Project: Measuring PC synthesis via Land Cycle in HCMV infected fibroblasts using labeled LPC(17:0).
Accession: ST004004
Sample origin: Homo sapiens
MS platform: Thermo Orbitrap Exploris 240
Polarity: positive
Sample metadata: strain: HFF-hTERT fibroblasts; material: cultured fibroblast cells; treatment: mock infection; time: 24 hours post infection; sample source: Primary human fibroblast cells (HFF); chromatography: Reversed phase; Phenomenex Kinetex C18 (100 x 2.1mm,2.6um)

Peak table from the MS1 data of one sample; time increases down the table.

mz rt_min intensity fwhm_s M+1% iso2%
644.6340 9.16 5.2e5 4 49 13
313.2737 9.16 3.4e5 4 20 -
852.6826 9.16 1.6e5 13 - -
812.6528 9.16 1.2e5 7 57 -
638.5743 9.16 1.0e5 4 35 -
872.7016 9.16 1.0e5 10 - -
670.6333 9.16 9.9e4 4 63 -
717.7132 9.16 7.9e4 4 53 -
762.6970 9.16 7.4e4 3 57 -
829.6870 9.16 7.4e4 18 - -
789.7617 9.16 6.7e4 4 - -
649.5168 9.16 6.0e4 4 - -
598.5787 9.16 5.8e4 13 - -
593.5513 9.17 6.1e5 4 45 -
666.6033 9.17 3.1e5 7 48 13
763.7668 9.17 2.6e5 4 48 12
327.2894 9.17 2.3e5 4 24 -
698.6660 9.17 1.8e5 4 42 -
750.6974 9.17 1.8e5 8 49 -
678.6038 9.17 1.0e5 5 40 -
683.5589 9.17 6.9e4 4 - -
757.6929 9.17 5.8e4 3 - -
766.5807 9.17 5.7e4 13 - -
671.5602 9.18 1.7e5 8 56 -
684.6297 9.19 4.3e5 6 53 14
649.5923 9.19 2.2e5 4 45 -
878.6994 9.19 1.2e5 17 55 -
631.5660 9.19 7.9e4 9 44 -
689.5846 9.20 7.1e4 4 54 -
676.6605 9.22 1.1e5 6 - -
768.7240 9.22 5.9e4 4 69 -
631.6142 9.23 1.3e5 4 39 -
906.2595 9.25 5.2e5 4 - -
907.2601 9.25 4.8e5 4 72 45
620.6344 9.25 1.2e5 4 - -
864.7295 9.25 6.5e4 17 - -
896.7102 9.26 1.4e5 20 67 -
659.5589 9.26 1.1e5 6 57 -
852.6457 9.26 1.0e5 5 54 -
738.6976 9.26 1.0e5 7 59 -
621.6377 9.26 8.9e4 3 - -
595.5669 9.26 8.3e4 6 - -
765.7615 9.26 8.1e4 3 - -
577.5557 9.26 6.8e4 6 - -
696.6872 9.26 6.1e4 9 47 -
832.7344 9.26 6.0e4 14 - -
660.6280 9.27 3.3e5 4 45 -
830.6635 9.27 2.7e5 6 57 17
739.7652 9.27 2.6e5 4 48 14
654.6033 9.27 1.8e5 6 46 -
617.5479 9.27 1.2e5 7 43 -
874.6269 9.28 6.4e4 4 46 -
682.6708 9.28 6.2e4 5 - -
856.6780 9.30 8.1e4 9 62 -
686.6425 9.31 1.9e5 5 64 -
858.6939 9.31 1.1e5 16 58 -
765.7815 9.32 1.7e5 4 63 -
776.7653 9.32 1.4e5 5 - -
791.7779 9.32 1.0e5 4 61 -
863.7259 9.32 8.2e4 15 - -
777.7613 9.33 5.2e5 4 54 11
737.7497 9.33 3.7e5 4 55 -
676.6409 9.33 2.5e5 4 50 -
614.6233 9.33 1.4e5 4 54 -
763.7475 9.33 8.9e4 3 46 -
723.7341 9.33 8.7e4 4 41 -
740.6150 9.33 8.4e4 4 61 -
795.7727 9.33 7.3e4 4 - -
710.6450 9.33 5.8e4 6 - -
709.7185 9.34 1.3e5 3 45 -
688.6009 9.34 9.3e4 4 - -
780.5514 9.35 2.5e5 4 72 -
694.6821 9.35 1.2e5 4 51 -
766.5356 9.35 6.5e4 4 - -
679.4310 9.36 3.3e5 4 42 -
705.4999 9.36 1.7e5 9 - -
680.6187 9.36 6.4e4 6 - -
751.5628 9.36 6.2e4 8 - -
658.6495 9.37 5.2e5 5 45 -
676.6605 9.38 7.8e5 4 49 14
605.5480 9.38 6.2e5 4 38 -
327.2894 9.38 1.6e5 4 - -
583.5662 9.39 5.7e5 4 40 11
565.5548 9.39 5.5e5 4 39 11
684.6865 9.39 3.5e5 4 48 15
777.7833 9.39 2.1e5 4 59 -
889.7409 9.39 8.5e4 13 - -
697.6088 9.40 1.0e5 5 - -
692.6189 9.40 9.5e4 6 65 -
743.5411 9.40 8.0e4 4 - -
803.7783 9.40 6.7e4 5 - -
653.5714 9.40 6.5e4 5 - -
822.6751 9.40 6.4e4 22 67 -
752.6765 9.40 5.5e4 7 - -
740.6764 9.41 7.7e5 6 46 18
712.6453 9.41 4.9e5 6 59 19
481.4251 9.41 3.5e5 6 42 -
509.4564 9.41 3.3e5 4 47 -
684.6136 9.41 1.9e5 13 68 108
854.6993 9.41 1.2e5 11 49 -
1230.1170 9.41 9.9e4 2 95 -
691.5277 9.41 9.6e4 6 - -
804.6839 9.41 8.7e4 8 40 -
776.7136 9.41 6.3e4 6 - -
735.5731 9.41 5.7e4 8 - -
770.7043 9.42 4.5e5 5 61 16
1300.1226 9.42 2.2e5 3 81 44
783.5338 9.42 2.1e5 4 47 -
784.7201 9.42 2.1e5 4 51 -
656.6183 9.42 1.6e5 4 48 -
691.5652 9.42 1.6e5 6 48 -
777.5165 9.42 1.5e5 4 46 -
728.6640 9.42 1.4e5 6 - -
709.5292 9.42 1.4e5 5 44 -
884.7100 9.42 1.3e5 12 58 -
724.6811 9.42 1.3e5 4 51 -
769.7080 9.42 1.3e5 4 - -
713.5480 9.42 9.5e4 4 - -
880.7149 9.42 7.1e4 21 - -
783.7252 9.42 6.9e4 8 - -
1023.7471 9.42 6.5e4 5 - -
697.5736 9.42 6.0e4 5 - -
620.5611 9.42 5.9e4 5 - -
845.5033 9.42 5.9e4 4 - -
718.5335 9.42 5.8e4 8 - -
663.5324 9.44 7.2e5 4 41 11
715.5462 9.44 6.2e5 4 48 -
698.6658 9.44 4.9e5 4 50 -
625.5769 9.44 4.0e5 4 48 -
669.6137 9.44 2.9e5 5 - -
1267.1734 9.44 2.7e5 3 95 48
705.5190 9.44 1.5e5 4 - -
732.5328 9.44 1.5e5 4 - -
1037.8351 9.44 1.0e5 5 100 -
660.4894 9.44 8.2e4 6 - -
1316.1373 9.44 8.0e4 3 - -
812.7518 9.44 7.2e4 6 - -
1047.7839 9.44 6.2e4 4 - -
890.7455 9.44 5.9e4 13 - -
831.7024 9.45 9.9e4 15 46 -
851.5200 9.45 7.1e4 5 - -
773.5043 9.45 6.7e4 4 - -
704.6914 9.45 5.6e4 4 - -
846.2925 9.47 4.7e5 4 70 54
634.6498 9.48 2.4e5 4 58 -
830.6988 9.48 1.5e5 19 - -
752.7133 9.48 5.9e4 6 70 -
674.6427 9.49 3.7e5 4 57 -
753.7808 9.49 2.7e5 4 68 18
668.6189 9.49 1.1e5 6 - -
696.6866 9.49 1.0e5 6 38 -
739.7651 9.49 5.7e4 4 - -
779.7766 9.50 6.7e4 4 - -
678.6766 9.54 2.3e5 4 53 16
872.7101 9.54 1.7e5 18 56 -
700.6582 9.54 6.3e4 3 61 -
696.6142 9.55 6.7e4 6 - -
664.6606 9.56 4.1e5 4 43 10
980.2782 9.56 3.4e5 4 97 79
646.6499 9.56 3.4e5 5 46 11
686.6424 9.56 2.4e5 4 38 10
765.7811 9.56 1.5e5 4 60 -
694.6349 9.59 7.1e4 6 61 -
707.5081 9.60 1.2e5 8 - -
728.4864 9.60 1.1e5 9 - -
722.5276 9.61 3.0e5 9 48 16
579.5710 9.61 7.1e4 5 43 -
619.5636 9.62 9.3e4 4 57 -
597.5821 9.62 8.9e4 4 35 -
792.6058 9.63 3.2e5 7 52 17
768.7079 9.63 2.3e5 5 63 18
727.4829 9.63 2.0e5 8 - -
898.7258 9.63 1.7e5 16 63 -
656.6184 9.63 8.3e4 7 56 -
749.5387 9.63 6.7e4 8 - -
778.5906 9.63 6.5e4 8 55 -
703.5852 9.65 3.8e5 6 49 15
509.4564 9.65 8.5e4 7 47 -
537.4879 9.65 5.9e4 5 - -
856.7157 9.66 1.0e5 15 51 -
740.7125 9.66 1.0e5 5 48 -
699.5955 9.70 1.3e5 4 37 -
688.6583 9.71 1.3e5 4 49 -
666.6760 9.72 4.5e5 4 46 14
767.7966 9.72 9.3e4 5 58 -
719.5160 9.73 7.9e4 12 - -
820.6372 9.74 1.3e5 10 50 16
692.6921 9.76 6.9e4 4 39 -
700.6582 9.78 1.1e5 4 65 14
678.6762 9.79 2.2e5 4 57 -
660.6654 9.79 1.5e5 4 52 -
779.7970 9.79 8.8e4 4 43 -
920.3116 9.82 1.9e5 4 88 74
661.6165 9.82 5.9e4 31 - -
740.6765 9.87 2.5e5 6 48 15
725.6409 9.87 7.9e4 6 - -
633.5796 9.87 5.9e4 4 40 -
703.5850 9.88 7.8e5 5 50 12
768.7074 9.88 3.6e5 6 57 17
509.4564 9.88 1.7e5 5 34 -
1054.2969 9.89 2.9e5 4 95 85
670.6336 9.89 1.8e5 5 45 -
537.4876 9.89 9.6e4 5 51 -
635.5976 9.90 2.0e5 4 43 -
754.7284 9.90 1.9e5 4 42 20
675.5899 9.90 1.6e5 5 54 -
680.6918 9.93 1.4e5 5 47 15
724.7176 9.93 9.9e4 5 48 -
451.4873 9.95 9.9e4 4 27 -
473.4693 9.95 7.2e4 4 - -
722.6666 10.04 6.9e4 6 53 -
660.6144 10.06 8.1e4 62 - -
724.5280 10.07 7.9e4 6 48 -
687.6765 10.12 8.1e4 4 45 -
766.7076 10.14 7.8e4 6 63 -
731.6162 10.16 1.7e5 5 46 14
994.3305 10.16 1.0e5 4 85 95
810.7548 10.17 5.3e5 6 62 20
796.7390 10.17 1.2e5 6 50 -
383.3309 10.17 1.1e5 4 35 -
769.7116 10.17 8.0e4 4 - -
632.5384 10.18 7.6e4 4 38 35
1128.3151 10.20 2.6e5 4 103 106
630.6185 10.24 9.2e4 6 42 -
1423.9619 10.25 7.2e4 8 - -
1419.0057 10.29 1.5e5 11 77 -
1424.9651 10.31 7.7e4 10 - -
768.7078 10.34 1.8e5 5 38 16
702.5427 10.34 6.7e4 7 41 -
663.6302 10.34 6.4e4 4 47 -
731.6163 10.35 3.7e5 5 46 12
796.7389 10.35 2.5e5 6 58 12
698.6655 10.35 1.1e5 4 48 -
782.7596 10.35 9.0e4 4 61 -
703.6211 10.35 9.0e4 4 26 -
537.4876 10.35 7.2e4 5 29 -
1445.0209 10.38 9.3e4 10 90 -
708.7235 10.38 7.9e4 6 58 -
752.7495 10.38 6.3e4 6 - -
1437.9775 10.42 8.7e4 9 - -
1433.0212 10.45 1.4e5 9 82 42
1438.9813 10.45 6.7e4 9 55 -
479.5186 10.46 1.3e5 5 41 -
496.5452 10.46 6.7e4 3 - -
1068.3494 10.46 6.6e4 4 94 81
501.5007 10.48 8.7e4 4 35 -
1202.3340 10.50 2.2e5 4 109 -
896.7471 10.54 1.0e5 5 79 -
655.5662 10.54 6.1e4 4 - -
812.6551 10.55 1.5e5 4 46 -
1459.0368 10.59 6.7e4 9 67 -
1451.9930 10.60 8.4e4 13 - -
681.5819 10.60 5.6e4 5 39 -
1447.0367 10.62 1.7e5 10 - -
1452.9965 10.63 7.8e4 11 69 39
764.6762 10.64 5.9e4 9 - -
838.7859 10.66 2.6e5 6 - -
660.5695 10.66 1.7e5 4 60 38
1448.0402 10.66 1.6e5 10 42 -
744.6634 10.66 1.3e5 4 58 -
750.5593 10.66 7.5e4 8 - -
848.7704 10.66 5.9e4 9 - -
665.5246 10.68 8.5e4 4 41 -
533.5289 10.69 5.7e4 5 - -
840.7932 10.70 5.8e4 6 - -
1473.0512 10.71 8.0e4 11 86 -
752.6767 10.71 7.2e4 8 - -
836.7701 10.71 5.8e4 8 70 -
1276.3531 10.78 2.4e5 4 119 -
874.7857 10.78 5.6e4 15 56 -
736.7545 10.79 6.0e4 6 49 -
838.7859 10.80 4.7e5 5 59 -
754.6921 10.81 6.7e5 6 50 16
759.6475 10.82 1.6e5 5 46 -
824.7703 10.83 1.8e5 6 62 -
796.7394 10.83 1.0e5 5 - -
1461.0525 10.83 8.4e4 9 95 -
740.6765 10.84 1.2e5 8 55 -
778.6921 10.84 9.6e4 9 63 -
862.7860 10.86 8.0e4 9 - -
760.5855 10.91 5.3e5 3 45 16
765.6170 10.91 3.1e5 3 51 -
779.6323 10.91 2.5e5 3 46 -
786.6009 10.91 2.4e5 3 48 -
746.5694 10.91 2.0e5 3 - -
774.6012 10.91 1.9e5 3 48 -
758.5697 10.91 1.3e5 3 33 -
788.6163 10.91 1.3e5 3 67 -
772.5855 10.91 1.2e5 3 - -
732.5539 10.91 1.1e5 3 62 -
734.5700 10.91 8.0e4 4 - -
766.6922 10.96 1.7e5 7 50 -
850.7859 10.96 1.7e5 8 48 20
892.7385 10.96 1.6e5 4 70 -
976.8322 10.96 8.6e4 6 80 -
804.7080 10.97 8.6e4 13 59 -
507.5498 10.98 7.0e4 4 38 -
1475.0673 11.02 5.9e4 10 - -
1350.3726 11.05 1.8e5 4 123 -
877.8050 11.05 1.5e5 10 - -
793.7109 11.07 1.3e5 9 - -
797.6635 11.10 7.1e4 9 74 -
792.7076 11.11 2.2e5 10 - -
876.8013 11.11 2.1e5 10 - -
918.8116 11.18 6.5e4 6 74 -
786.6667 11.18 5.6e4 7 - -
780.7076 11.19 2.9e5 8 61 -
864.8015 11.19 2.3e5 8 70 -
819.7267 11.19 1.4e5 15 - -
823.6789 11.20 6.1e4 11 - -
785.6633 11.21 8.3e4 8 - -
899.7098 11.24 3.7e5 6 58 -
818.7234 11.24 2.2e5 13 - -
936.8030 11.24 9.4e4 4 73 -
921.7649 11.24 7.3e4 4 - -
914.8168 11.24 5.7e4 13 82 -
902.8171 11.25 2.1e5 17 62 -
866.8168 11.25 2.1e5 6 55 19
830.7239 11.25 6.8e4 9 - -
787.6779 11.25 6.5e4 10 53 -
488.3006 11.26 6.5e4 87 - -
885.6731 11.30 4.5e5 4 67 22
950.7948 11.30 3.2e5 4 70 30
863.6911 11.30 2.7e5 5 77 31
922.7652 11.30 1.9e5 5 72 25
811.7561 11.30 8.8e4 9 40 -
936.7788 11.30 6.5e4 3 - -
806.7234 11.31 5.4e5 9 51 18
890.8170 11.31 4.4e5 9 56 24
768.7078 11.31 3.1e5 4 56 14
852.8016 11.31 3.0e5 4 58 14
907.7288 11.31 1.4e5 5 55 24
773.6633 11.31 6.7e4 4 75 -
811.6792 11.33 1.7e5 9 56 -
848.7704 11.33 5.8e4 9 71 -
1424.3911 11.34 1.5e5 4 135 -
720.6659 11.35 8.0e4 3 46 -
369.3516 11.36 7.9e4 5 - -
883.8480 11.38 8.5e4 4 47 -
799.6787 11.39 2.3e5 6 56 15
799.7544 11.39 7.3e4 6 62 -
836.7703 11.39 6.8e4 6 - -
794.7233 11.40 7.4e5 7 52 18
878.8171 11.40 6.2e5 8 68 23
916.8323 11.40 3.1e5 25 62 -
864.8015 11.40 1.4e5 7 56 -
837.7711 11.40 8.0e4 7 - -
833.7425 11.41 2.3e5 12 - -
760.5852 11.42 2.8e5 3 44 -
765.6164 11.42 1.8e5 3 51 -
786.6005 11.42 1.5e5 3 48 -
779.6322 11.42 1.5e5 3 38 -
746.5694 11.42 1.0e5 3 - -
774.6011 11.42 9.6e4 4 - -
758.5696 11.42 8.2e4 4 - -
868.7390 11.43 6.4e4 23 58 -
832.7390 11.44 4.1e5 13 - -
844.7389 11.44 1.9e5 16 - -
837.6945 11.44 1.2e5 11 57 26
849.6947 11.44 8.0e4 11 54 -
954.8480 11.45 3.7e5 13 68 -
870.7545 11.46 6.0e5 11 60 -
875.7099 11.46 1.9e5 11 59 -
941.8358 11.47 6.9e4 13 - -
928.8325 11.49 1.4e5 18 - -
845.7424 11.51 1.1e5 16 - -
966.8483 11.53 7.5e5 6 65 -
782.7233 11.53 5.6e5 5 52 14
825.6943 11.53 4.3e5 9 54 16
938.8168 11.53 3.3e5 6 70 -
866.8172 11.53 3.2e5 6 80 29
890.8173 11.53 2.7e5 8 68 -
923.7803 11.53 1.9e5 5 62 38
917.6991 11.53 1.8e5 7 53 32
825.7701 11.53 1.5e5 8 46 -
952.8325 11.53 1.4e5 9 93 -
862.7857 11.53 1.3e5 8 - -
863.7879 11.53 1.3e5 7 - -
787.6788 11.53 1.1e5 4 51 -
909.8641 11.53 9.8e4 9 - -
824.7692 11.53 5.6e4 7 - -
429.1456 11.55 5.7e4 42 - -
772.6967 11.56 4.1e5 4 56 22
688.6027 11.57 3.6e5 5 51 16
693.5582 11.57 2.6e5 4 52 15
924.8381 11.57 6.4e4 8 64 -
758.6808 11.58 7.9e4 4 59 -
467.2211 11.58 5.8e4 27 - -
730.6497 11.58 5.6e4 3 - -
1499.4099 11.59 1.4e5 4 132 -
1498.4091 11.59 8.7e4 4 - -
818.7255 11.60 5.9e4 6 51 -
859.7581 11.61 1.7e5 15 - -
897.8629 11.61 1.2e5 6 54 25
879.8209 11.61 1.1e5 8 - -
892.8328 11.62 8.1e5 8 74 25
813.6944 11.62 3.4e5 8 49 -
813.7698 11.62 1.5e5 6 57 22
850.7864 11.62 1.0e5 8 - -
888.8016 11.63 1.2e5 11 - -
